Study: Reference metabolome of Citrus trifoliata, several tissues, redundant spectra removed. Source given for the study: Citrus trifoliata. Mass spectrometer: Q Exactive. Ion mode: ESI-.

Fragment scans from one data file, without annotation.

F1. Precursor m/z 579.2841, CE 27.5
mz,intensity
61.9870,92
71.0125,88
78.9846,61
79.9560,125
80.9639,734
94.9796,180
101.0232,41
122.9745,51
134.9748,41
148.9903,68
152.9853,70
164.9853,115
225.0069,180
579.2839,999

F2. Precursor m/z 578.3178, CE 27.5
mz,intensity
61.9870,999
71.0125,32
78.9846,32
79.9560,48
80.9639,320
94.9797,66
152.9852,31
164.9855,51
225.0068,76

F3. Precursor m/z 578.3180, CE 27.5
mz,intensity
61.9870,999
80.9639,76

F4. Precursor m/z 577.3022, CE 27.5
mz,intensity
59.0125,423
61.9871,43
71.0126,43
72.9917,49
85.0281,29
101.0594,30
268.0370,106
269.0453,548
270.0485,42
341.2321,36
429.2626,35
473.2903,48
517.2802,81
577.3011,999

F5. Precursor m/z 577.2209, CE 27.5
mz,intensity
59.0125,138
61.9870,314
117.0329,38
268.0368,174
269.0454,999
270.0469,66

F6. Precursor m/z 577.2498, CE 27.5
mz,intensity
59.0125,565
71.0125,219
73.0281,73
85.0282,122
89.0231,152
101.0231,139
113.0232,119
268.0374,204
269.0452,999
270.0486,80
443.2292,87
517.3027,219
535.3127,71
577.2490,167

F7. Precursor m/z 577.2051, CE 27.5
mz,intensity
59.0125,999
141.0159,88
175.0392,164
206.0216,32
229.0866,79
245.0815,57
269.0453,149
495.2019,90

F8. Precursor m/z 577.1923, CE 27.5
mz,intensity
59.0117,174
71.0117,109
85.0283,68
101.0232,70
108.0205,538
109.0284,305
152.0106,724
153.0185,213
268.0375,197
269.0453,999
270.0486,83
315.0718,147
517.3024,82
577.1941,998

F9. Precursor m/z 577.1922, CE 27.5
mz,intensity
59.0115,176
71.0115,123
85.0272,59
89.0220,88
108.0205,275
109.0271,164
152.0105,433
153.0184,145
268.0375,210
269.0452,999
270.0489,70
315.0721,98
517.3024,75
577.1930,599

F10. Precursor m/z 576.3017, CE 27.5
mz,intensity
61.9870,999
80.9638,48

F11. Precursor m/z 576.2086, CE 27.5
mz,intensity
59.0125,430
71.0125,196
85.0282,293
103.0388,999
239.1070,335
257.1180,199
265.0927,259
269.0452,592
283.0977,147
301.1081,256
310.1086,167
531.1865,400
558.1974,211
576.2081,725

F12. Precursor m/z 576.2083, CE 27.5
mz,intensity
59.0125,616
60.0160,71
61.0167,65
61.9870,999
71.0124,33
101.0229,31
101.0594,33
131.0604,135
149.0710,84
208.1130,60
268.0375,126
269.0454,674
292.1471,67
